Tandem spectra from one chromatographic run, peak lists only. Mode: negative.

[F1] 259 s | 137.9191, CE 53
'61.988': 100, '63.992': 14, '66.006': 13, '91.991': 24

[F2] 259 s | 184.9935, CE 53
'68.996': 100, '114.991': 23, '135.025': 17, '150.159': 17, '182.916': 19

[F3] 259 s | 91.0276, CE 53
'51.077': 87, '59.893': 91, '60.873': 97, '65.007': 100, '72.531': 86

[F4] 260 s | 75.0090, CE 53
'57.482': 31, '75.009': 100

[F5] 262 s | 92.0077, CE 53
'56.705': 79, '59.199': 76, '60.453': 86, '61.270': 98, '73.289': 100

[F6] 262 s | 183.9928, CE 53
'53.922': 3, '68.996': 100, '69.999': 45, '91.994': 3, '97.099': 3, '112.987': 14, '113.990': 20, '137.907': 4

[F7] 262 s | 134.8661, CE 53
'65.015': 13, '66.921': 7, '92.026': 28, '99.927': 19, '128.052': 7, '134.867': 100

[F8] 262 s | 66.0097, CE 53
'51.504': 1, '56.067': 1, '56.847': 1, '62.490': 1, '66.010': 100

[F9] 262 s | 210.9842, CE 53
'67.024': 54, '68.996': 100, '91.035': 62, '97.025': 57, '202.868': 69

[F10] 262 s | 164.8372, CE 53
'53.273': 33, '55.759': 31, '61.989': 100, '65.755': 36, '74.206': 32, '91.992': 86, '104.692': 36, '105.281': 34
'127.282': 39, '164.837': 38

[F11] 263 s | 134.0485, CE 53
'50.843': 33, '55.802': 30, '71.666': 38, '86.687': 46, '91.991': 44, '99.072': 38, '134.049': 100

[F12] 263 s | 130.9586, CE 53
'50.408': 87, '56.094': 80, '62.222': 77, '66.939': 73, '71.374': 88, '75.798': 74, '81.581': 78, '91.991': 85
'105.110': 100, '113.730': 87

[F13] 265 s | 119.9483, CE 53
'61.988': 100

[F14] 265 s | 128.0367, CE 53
'74.344': 10, '75.836': 10, '76.980': 11, '115.881': 11, '125.358': 10, '128.037': 100

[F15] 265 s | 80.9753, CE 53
'51.071': 91, '54.438': 82, '56.554': 98, '62.688': 94, '72.407': 91, '73.187': 100

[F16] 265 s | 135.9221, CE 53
'58.937': 5, '61.988': 100, '65.015': 8, '67.090': 6, '73.054': 6, '107.137': 6

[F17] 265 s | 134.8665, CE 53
'65.015': 20, '91.989': 8, '92.026': 23, '134.867': 100

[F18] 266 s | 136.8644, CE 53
'65.999': 23, '79.958': 27, '91.992': 34, '93.047': 32, '136.864': 100

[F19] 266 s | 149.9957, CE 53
'91.990': 100, '100.853': 67, '118.943': 66, '143.040': 76

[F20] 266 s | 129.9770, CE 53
'61.988': 100, '79.051': 11, '91.992': 14, '125.868': 12

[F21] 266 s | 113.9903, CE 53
'68.996': 83, '69.999': 100, '70.882': 46, '91.990': 55

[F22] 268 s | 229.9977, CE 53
'68.996': 100, '69.999': 32, '91.993': 4, '112.987': 21, '113.990': 16, '125.970': 3, '183.993': 5

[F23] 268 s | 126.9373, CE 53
'78.736': 11, '82.947': 100, '85.499': 11, '91.991': 14

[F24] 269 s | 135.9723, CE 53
'61.988': 100, '91.989': 11, '91.994': 12, '135.973': 20

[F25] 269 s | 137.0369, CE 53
'65.999': 100, '80.966': 70, '91.990': 56, '93.046': 62

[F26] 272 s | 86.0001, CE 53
'53.682': 5, '58.376': 4, '60.495': 4, '71.507': 5, '72.992': 5, '80.724': 5, '86.000': 100

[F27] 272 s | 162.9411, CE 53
'61.988': 100, '67.095': 2, '71.901': 2, '87.066': 2

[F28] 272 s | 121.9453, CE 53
'61.954': 3, '61.988': 100, '63.993': 3, '77.906': 3

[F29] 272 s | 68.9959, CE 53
'51.936': 98, '54.034': 100

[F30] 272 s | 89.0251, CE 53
'55.918': 8, '55.932': 9, '69.136': 9, '75.669': 9, '83.260': 10, '89.025': 100

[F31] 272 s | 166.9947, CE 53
'58.495': 18, '68.996': 100, '86.529': 19, '99.232': 22, '111.038': 20, '133.628': 20

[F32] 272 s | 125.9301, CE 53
'59.631': 68, '91.992': 100, '125.930': 85

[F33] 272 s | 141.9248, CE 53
'57.082': 18, '67.087': 21, '77.075': 25, '91.993': 35, '99.927': 100, '109.935': 49

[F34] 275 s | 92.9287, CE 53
'65.015': 100, '65.999': 48, '92.929': 81

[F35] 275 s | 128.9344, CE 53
'50.739': 10, '60.723': 14, '61.264': 14, '62.571': 12, '63.094': 11, '67.950': 12, '75.526': 16, '82.632': 17
'84.227': 14, '84.944': 100

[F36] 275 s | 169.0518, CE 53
'67.948': 78, '81.938': 59, '83.014': 84, '85.030': 58, '91.991': 98, '122.909': 61, '169.052': 100

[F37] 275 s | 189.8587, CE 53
'61.988': 100, '91.990': 30, '91.995': 25, '143.866': 49, '161.877': 39

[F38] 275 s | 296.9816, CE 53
'68.996': 100, '79.958': 53, '91.924': 21, '91.990': 29, '112.986': 22, '119.052': 40, '183.013': 32, '232.869': 22

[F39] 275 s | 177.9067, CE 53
'55.082': 17, '60.027': 15, '61.988': 100, '70.086': 17, '91.989': 22, '117.940': 18, '119.949': 20

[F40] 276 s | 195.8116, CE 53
'60.983': 78, '61.988': 94, '83.912': 97, '90.047': 72, '91.991': 100, '157.824': 77

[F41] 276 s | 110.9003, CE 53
'79.958': 100, '91.991': 60, '94.083': 60

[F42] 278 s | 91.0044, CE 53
'52.499': 74, '53.953': 100, '57.297': 72, '61.195': 80

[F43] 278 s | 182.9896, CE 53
'68.996': 100, '112.987': 26

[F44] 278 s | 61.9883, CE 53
'61.988': 100

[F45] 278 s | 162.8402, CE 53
'61.988': 100, '121.963': 2, '126.088': 3, '130.883': 3, '162.841': 11

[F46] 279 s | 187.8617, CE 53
'61.988': 100, '67.048': 12, '91.990': 26, '141.870': 51, '159.881': 19, '163.020': 13, '175.019': 15

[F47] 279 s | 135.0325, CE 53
'65.015': 72, '88.096': 27, '92.026': 98, '99.927': 65, '121.940': 32, '135.033': 100

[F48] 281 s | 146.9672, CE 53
'61.988': 100

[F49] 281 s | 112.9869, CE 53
'68.996': 100, '112.987': 4

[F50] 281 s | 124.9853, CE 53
'50.054': 3, '51.993': 3, '61.988': 100, '72.974': 3, '91.993': 5, '96.961': 6

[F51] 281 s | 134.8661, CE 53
'55.047': 7, '62.992': 7, '65.015': 17, '92.026': 25, '92.093': 7, '99.927': 15, '134.867': 100

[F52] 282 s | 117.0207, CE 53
'51.922': 9, '73.030': 70, '90.010': 12, '99.927': 100, '117.021': 23

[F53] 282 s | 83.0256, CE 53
'83.026': 100

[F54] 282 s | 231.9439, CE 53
'61.988': 100, '91.987': 6, '91.993': 8, '99.927': 25, '115.922': 5, '132.977': 6

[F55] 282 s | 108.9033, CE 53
'50.814': 45, '51.625': 44, '51.627': 52, '53.098': 47, '68.005': 55, '77.589': 59, '89.102': 52, '91.990': 100
'101.795': 54

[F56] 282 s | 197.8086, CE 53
'61.988': 80, '68.996': 46, '75.916': 46, '91.992': 100, '98.065': 51, '162.841': 87, '197.809': 60

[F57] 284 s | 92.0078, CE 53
'56.915': 84, '86.884': 96, '86.901': 100

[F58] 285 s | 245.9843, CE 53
'61.988': 100, '68.996': 2, '91.991': 2

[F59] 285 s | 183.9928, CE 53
'68.996': 100, '69.999': 44, '91.992': 3, '112.987': 8, '113.991': 21, '131.969': 3, '150.116': 3

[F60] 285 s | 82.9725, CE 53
'55.515': 87, '58.692': 100

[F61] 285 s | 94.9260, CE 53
'53.687': 32, '57.934': 35, '74.371': 36, '91.989': 44, '92.389': 35, '94.926': 100

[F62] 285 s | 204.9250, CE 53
'61.988': 100, '85.954': 7, '138.147': 9, '151.991': 8, '180.022': 7

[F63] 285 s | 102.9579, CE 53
'61.988': 100, '64.965': 47, '72.100': 55, '91.953': 63, '91.990': 98

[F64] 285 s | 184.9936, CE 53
'53.846': 16, '56.249': 17, '60.474': 16, '67.223': 17, '68.996': 100, '91.255': 19, '91.372': 17, '91.991': 23
'96.961': 24, '137.300': 18

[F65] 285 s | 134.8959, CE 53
'65.015': 48, '66.010': 26, '83.053': 28, '91.990': 58, '92.026': 95, '99.927': 94, '134.896': 100

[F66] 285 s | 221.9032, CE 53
'61.094': 51, '68.065': 67, '91.993': 100, '99.926': 70, '118.901': 77, '153.072': 59, '167.074': 65, '215.229': 51

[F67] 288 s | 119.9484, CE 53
'61.988': 100

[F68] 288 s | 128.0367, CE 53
'54.036': 8, '71.890': 9, '94.099': 11, '128.037': 100

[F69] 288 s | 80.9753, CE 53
'57.929': 94, '65.031': 100

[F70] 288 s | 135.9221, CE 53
'50.670': 5, '61.988': 100, '80.098': 6, '87.528': 6

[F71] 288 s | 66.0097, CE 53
'51.340': 1, '56.478': 1, '66.010': 100

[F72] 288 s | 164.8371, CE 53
'61.988': 100, '63.677': 27, '77.171': 29, '77.867': 31, '91.993': 36, '93.654': 33, '95.240': 30, '120.460': 33
'122.598': 29, '164.839': 43

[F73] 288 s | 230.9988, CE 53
'54.075': 13, '68.996': 100, '105.060': 14, '209.136': 19

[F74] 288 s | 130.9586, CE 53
'59.004': 63, '65.706': 64, '81.248': 58, '91.990': 100, '101.253': 61, '118.301': 67

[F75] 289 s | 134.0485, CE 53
'55.750': 41, '70.650': 45, '73.692': 55, '129.535': 56, '134.049': 100

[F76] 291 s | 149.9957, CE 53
'91.990': 53, '106.006': 69, '131.085': 24, '149.996': 100

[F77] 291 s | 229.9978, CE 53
'68.996': 100, '69.999': 35, '97.933': 5, '112.987': 20, '113.990': 18, '183.993': 10, '196.766': 5

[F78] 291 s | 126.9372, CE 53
'59.352': 10, '66.399': 12, '70.487': 11, '75.356': 11, '82.947': 100, '83.082': 12, '89.138': 14, '97.405': 13

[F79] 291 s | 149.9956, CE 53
'59.207': 84, '59.606': 95, '63.718': 79, '99.700': 100

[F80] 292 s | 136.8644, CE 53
'65.999': 23, '75.884': 21, '78.067': 19, '79.958': 25, '136.864': 100

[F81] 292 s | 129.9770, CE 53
'52.296': 11, '52.701': 12, '55.573': 12, '61.988': 100, '65.432': 13, '86.145': 14, '91.991': 14

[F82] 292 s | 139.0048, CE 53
'77.959': 100, '88.863': 81, '111.011': 92, '129.060': 78

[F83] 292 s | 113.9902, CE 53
'51.724': 43, '53.323': 43, '55.844': 45, '68.996': 100, '69.999': 87, '106.229': 47

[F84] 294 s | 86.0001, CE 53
'66.484': 5, '72.248': 5, '73.588': 5, '86.000': 100

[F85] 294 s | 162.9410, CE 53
'59.008': 2, '61.988': 100, '72.988': 3

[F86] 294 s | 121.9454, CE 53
'52.755': 3, '54.581': 3, '57.038': 2, '61.988': 100, '91.097': 3, '92.292': 2

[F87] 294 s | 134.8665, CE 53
'57.017': 6, '65.015': 12, '91.992': 14, '92.026': 25, '99.927': 17, '134.867': 100

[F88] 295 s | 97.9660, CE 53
'53.341': 26, '56.842': 29, '61.988': 100, '83.962': 31

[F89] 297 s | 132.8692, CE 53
'68.996': 86, '70.084': 6, '71.014': 15, '72.905': 7, '77.977': 6, '86.012': 7, '103.053': 7, '112.987': 15
'115.005': 16, '132.869': 100

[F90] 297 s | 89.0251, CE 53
'53.928': 11, '59.824': 11, '71.693': 13, '76.391': 14, '79.783': 14, '89.025': 100

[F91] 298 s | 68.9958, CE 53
'53.700': 80, '55.063': 93, '57.104': 85, '61.464': 100

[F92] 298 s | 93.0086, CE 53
'64.007': 46, '65.015': 76, '65.999': 27, '66.002': 16, '93.010': 100

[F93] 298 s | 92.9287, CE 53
'65.015': 92, '65.999': 60, '84.120': 26, '92.929': 100

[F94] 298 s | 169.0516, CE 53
'57.035': 52, '66.901': 48, '83.015': 74, '85.030': 100, '91.992': 66, '169.052': 81

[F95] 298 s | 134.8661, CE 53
'92.026': 19, '99.927': 19, '134.867': 100

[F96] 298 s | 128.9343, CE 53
'53.866': 15, '67.180': 21, '71.657': 19, '84.944': 100, '91.992': 34, '98.798': 20, '111.753': 20, '118.166': 20
'123.076': 20

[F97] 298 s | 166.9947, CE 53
'68.996': 100, '69.972': 17, '73.041': 13, '73.046': 16, '140.026': 17

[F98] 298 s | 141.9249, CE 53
'64.695': 17, '90.054': 20, '99.927': 100, '109.935': 34

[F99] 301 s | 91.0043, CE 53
'53.361': 81, '55.055': 87, '58.181': 93, '82.202': 96, '84.711': 100

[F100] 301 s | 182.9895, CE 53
'68.996': 100, '112.987': 27

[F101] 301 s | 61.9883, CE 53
'61.988': 100

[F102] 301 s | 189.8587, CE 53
'61.988': 100, '64.063': 18, '91.990': 36, '143.867': 41, '147.999': 19

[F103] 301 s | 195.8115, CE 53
'61.989': 62, '91.989': 78, '91.994': 87, '160.844': 100

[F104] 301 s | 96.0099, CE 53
'50.003': 48, '68.014': 100, '75.078': 14, '91.992': 15, '96.010': 31

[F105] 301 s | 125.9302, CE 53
'54.545': 79, '56.507': 84, '65.998': 88, '72.273': 80, '74.288': 87, '108.085': 92, '117.099': 100

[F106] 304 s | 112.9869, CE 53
'68.996': 100, '112.987': 3

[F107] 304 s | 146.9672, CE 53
'61.988': 100

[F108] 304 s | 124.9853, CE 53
'61.988': 100, '63.926': 3, '91.991': 5, '96.961': 4

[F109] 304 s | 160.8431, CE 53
'53.312': 18, '53.645': 18, '68.320': 23, '77.879': 23, '91.994': 30, '128.726': 25, '160.844': 100

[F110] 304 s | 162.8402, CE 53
'60.962': 3, '61.988': 100, '76.022': 2, '161.152': 3, '162.841': 11

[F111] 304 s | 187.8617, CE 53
'50.896': 12, '60.021': 14, '61.988': 100, '87.048': 13, '91.991': 30, '125.017': 15, '141.870': 52, '159.880': 28

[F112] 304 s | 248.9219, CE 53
'61.989': 27, '91.989': 28, '99.927': 100, '108.098': 26

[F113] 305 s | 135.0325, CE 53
'60.887': 26, '65.014': 45, '91.991': 59, '92.026': 100, '99.927': 44, '135.033': 78

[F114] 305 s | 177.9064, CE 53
'61.988': 100, '91.991': 31, '125.140': 17, '137.830': 17, '145.997': 15, '162.953': 20

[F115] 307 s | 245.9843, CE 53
'61.988': 100, '68.996': 2

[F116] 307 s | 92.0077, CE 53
'73.142': 100, '76.616': 99, '79.047': 97

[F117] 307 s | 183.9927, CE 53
'68.996': 100, '69.999': 51, '91.992': 3, '112.987': 14, '113.991': 25, '113.997': 5, '121.851': 3, '137.907': 5
'149.825': 3

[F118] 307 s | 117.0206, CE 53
'73.030': 71, '99.009': 16, '99.927': 100, '117.021': 22

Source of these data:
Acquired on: Thermo Q Exactive Orbitrap
Run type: blank
Title: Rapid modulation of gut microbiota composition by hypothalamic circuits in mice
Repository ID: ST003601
